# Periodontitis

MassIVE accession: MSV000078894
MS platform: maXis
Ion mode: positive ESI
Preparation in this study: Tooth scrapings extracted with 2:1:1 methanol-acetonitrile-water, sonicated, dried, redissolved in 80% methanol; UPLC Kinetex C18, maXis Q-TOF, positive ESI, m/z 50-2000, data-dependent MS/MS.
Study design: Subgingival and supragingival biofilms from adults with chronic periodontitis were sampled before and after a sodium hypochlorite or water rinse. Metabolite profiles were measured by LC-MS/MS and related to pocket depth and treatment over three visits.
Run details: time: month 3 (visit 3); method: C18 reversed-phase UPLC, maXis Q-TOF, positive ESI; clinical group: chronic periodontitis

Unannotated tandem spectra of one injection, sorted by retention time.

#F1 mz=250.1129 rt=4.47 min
{134.0475, 26}
{182.0522, 100}
{194.0473, 17}
{198.9300, 12}
{200.9478, 25}
{212.9266, 13}
{216.9414, 29}
{232.9408, 14}
{234.9491, 48}
{250.1134, 74}

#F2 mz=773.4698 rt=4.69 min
{129.1042, 17}
{247.1441, 18}
{286.1619, 11}
{292.1686, 29}
{298.1541, 22}
{360.2232, 12}
{462.2506, 13}
{474.3264, 10}
{498.3128, 14}
{773.4724, 100}

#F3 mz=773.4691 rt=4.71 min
{185.1676, 14}
{231.1501, 12}
{247.1435, 19}
{258.1570, 14}
{298.1572, 25}
{315.1789, 26}
{403.2294, 11}
{462.2538, 11}
{488.3253, 13}
{773.4691, 100}

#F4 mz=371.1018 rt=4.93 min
{113.0599, 7}
{115.0880, 7}
{124.9916, 11}
{143.0036, 11}
{275.0781, 6}
{336.8819, 9}
{354.8855, 9}
{355.2992, 9}
{369.1349, 12}
{371.1042, 100}

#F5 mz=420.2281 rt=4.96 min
{53.0773, 8}
{130.0654, 15}
{315.9875, 8}
{355.6912, 11}
{363.2010, 8}
{368.8730, 14}
{375.8734, 9}
{391.3672, 8}
{398.8629, 9}
{420.2276, 100}

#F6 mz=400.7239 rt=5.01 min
{313.1929, 12}
{314.1623, 12}
{322.6789, 9}
{368.4536, 9}
{378.8904, 12}
{392.7057, 15}
{393.2064, 17}
{398.1835, 14}
{399.1881, 16}
{400.7256, 100}

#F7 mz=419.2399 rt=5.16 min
{220.9275, 8}
{290.8950, 8}
{338.9136, 8}
{350.8689, 10}
{356.2348, 7}
{366.8667, 9}
{368.8833, 7}
{378.8473, 7}
{406.1834, 7}
{419.2389, 100}

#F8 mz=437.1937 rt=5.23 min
{314.8544, 5}
{359.8810, 6}
{360.8593, 5}
{366.8676, 5}
{368.8893, 7}
{376.8881, 6}
{378.8720, 6}
{396.8826, 11}
{414.8915, 6}
{437.1936, 100}

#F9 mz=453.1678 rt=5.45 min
{320.8960, 3}
{336.8788, 3}
{341.2407, 4}
{364.0170, 2}
{388.8996, 4}
{402.2058, 2}
{414.8613, 4}
{432.8648, 3}
{451.2682, 2}
{453.1687, 100}

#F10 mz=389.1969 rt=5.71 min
{136.9218, 100}
{154.9348, 59}
{172.9445, 33}
{192.8810, 15}
{305.1093, 42}
{323.1199, 68}
{326.8708, 14}
{341.1304, 88}
{346.8978, 13}
{359.1402, 23}

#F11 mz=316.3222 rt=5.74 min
{84.9616, 7}
{106.0868, 9}
{134.9436, 11}
{135.0799, 7}
{271.9911, 7}
{272.0338, 8}
{278.9100, 11}
{284.8990, 8}
{290.8924, 13}
{316.3214, 100}

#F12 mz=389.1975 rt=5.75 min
{136.9227, 52}
{154.9344, 34}
{172.9457, 25}
{282.8790, 18}
{305.1082, 34}
{323.1218, 64}
{341.1312, 100}
{342.1342, 31}
{359.1423, 28}
{364.9080, 19}

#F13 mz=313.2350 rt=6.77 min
{241.8934, 8}
{248.9026, 9}
{251.9131, 10}
{260.9163, 18}
{270.9217, 8}
{292.9036, 10}
{294.9198, 16}
{295.9285, 12}
{311.1270, 8}
{313.2352, 100}

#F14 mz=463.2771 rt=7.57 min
{277.1021, 13}
{278.1160, 10}
{316.9112, 11}
{342.8803, 10}
{354.1363, 11}
{370.8745, 14}
{374.8567, 10}
{418.8581, 10}
{460.2797, 10}
{463.2778, 100}

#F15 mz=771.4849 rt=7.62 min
{454.3458, 3}
{685.3835, 3}
{760.4709, 3}
{771.4882, 100}

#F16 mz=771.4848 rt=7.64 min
{184.0722, 2}
{662.6951, 2}
{685.3743, 1}
{692.6785, 2}
{700.9070, 2}
{715.3301, 2}
{771.4873, 100}

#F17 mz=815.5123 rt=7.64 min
{184.0741, 4}
{475.2538, 3}
{815.5111, 100}

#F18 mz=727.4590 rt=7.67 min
{184.0675, 1}
{199.0985, 1}
{360.8818, 1}
{542.5322, 2}
{559.2512, 1}
{591.1852, 1}
{604.3811, 1}
{629.7543, 1}
{641.3587, 2}
{727.4604, 100}

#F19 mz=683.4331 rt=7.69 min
{186.0913, 1}
{227.1341, 1}
{243.1160, 1}
{428.8613, 1}
{451.0653, 1}
{558.7679, 1}
{584.5781, 1}
{597.3232, 2}
{598.3043, 1}
{683.4326, 100}

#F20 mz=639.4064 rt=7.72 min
{215.0896, 2}
{376.2101, 1}
{428.8456, 1}
{446.9266, 1}
{464.8730, 1}
{553.2903, 3}
{554.2919, 1}
{595.4118, 1}
{637.3077, 1}
{639.4061, 100}

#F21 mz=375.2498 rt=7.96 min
{258.8861, 9}
{266.9570, 7}
{295.1860, 6}
{315.1954, 9}
{330.9041, 7}
{332.9322, 13}
{336.8780, 12}
{355.8932, 7}
{373.2137, 10}
{375.2501, 100}

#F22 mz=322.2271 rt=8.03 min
{112.0314, 21}
{131.0023, 48}
{149.0156, 27}
{217.1277, 22}
{263.8817, 23}
{267.1630, 33}
{272.8908, 21}
{285.1743, 41}
{303.1870, 47}
{322.2285, 100}

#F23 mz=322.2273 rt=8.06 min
{131.0011, 12}
{149.0117, 11}
{217.1260, 12}
{218.1281, 7}
{267.1696, 17}
{282.8949, 8}
{285.1749, 19}
{303.1825, 17}
{304.1864, 11}
{322.2262, 100}

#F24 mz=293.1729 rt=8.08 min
{118.9226, 8}
{136.9319, 10}
{162.9482, 12}
{174.8970, 6}
{180.9635, 8}
{194.9581, 6}
{230.9312, 8}
{260.9200, 9}
{275.9806, 8}
{293.1742, 100}

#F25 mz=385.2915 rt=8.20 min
{136.9335, 14}
{214.9228, 11}
{267.1667, 12}
{269.9178, 10}
{282.8898, 11}
{285.1781, 12}
{306.9070, 11}
{328.8880, 12}
{368.8833, 10}
{385.2932, 100}

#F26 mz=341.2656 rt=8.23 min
{233.8905, 9}
{242.9230, 12}
{263.8728, 9}
{267.9165, 13}
{280.1623, 9}
{289.9188, 9}
{291.8895, 12}
{297.8997, 8}
{300.0765, 9}
{341.2658, 100}

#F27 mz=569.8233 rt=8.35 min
{417.2267, 10}
{460.7377, 9}
{502.2716, 10}
{531.1412, 10}
{553.3268, 16}
{566.8140, 100}
{567.3130, 69}
{567.8127, 34}
{568.3085, 20}
{569.8258, 66}

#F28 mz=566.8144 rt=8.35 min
{388.2219, 6}
{422.2421, 7}
{460.7439, 11}
{487.7550, 5}
{487.8341, 6}
{502.2957, 5}
{502.7888, 6}
{503.2798, 9}
{552.8063, 6}
{566.8113, 100}

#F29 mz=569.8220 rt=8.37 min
{130.0670, 8}
{452.2283, 8}
{488.7971, 8}
{503.2764, 7}
{553.3049, 8}
{566.8146, 81}
{567.3173, 100}
{567.8190, 43}
{568.3168, 27}
{569.8262, 99}

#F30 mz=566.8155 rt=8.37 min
{130.0687, 5}
{327.2063, 6}
{460.2814, 7}
{460.7387, 7}
{465.7337, 6}
{474.2463, 6}
{502.2812, 6}
{539.8903, 5}
{552.8030, 7}
{566.8151, 100}
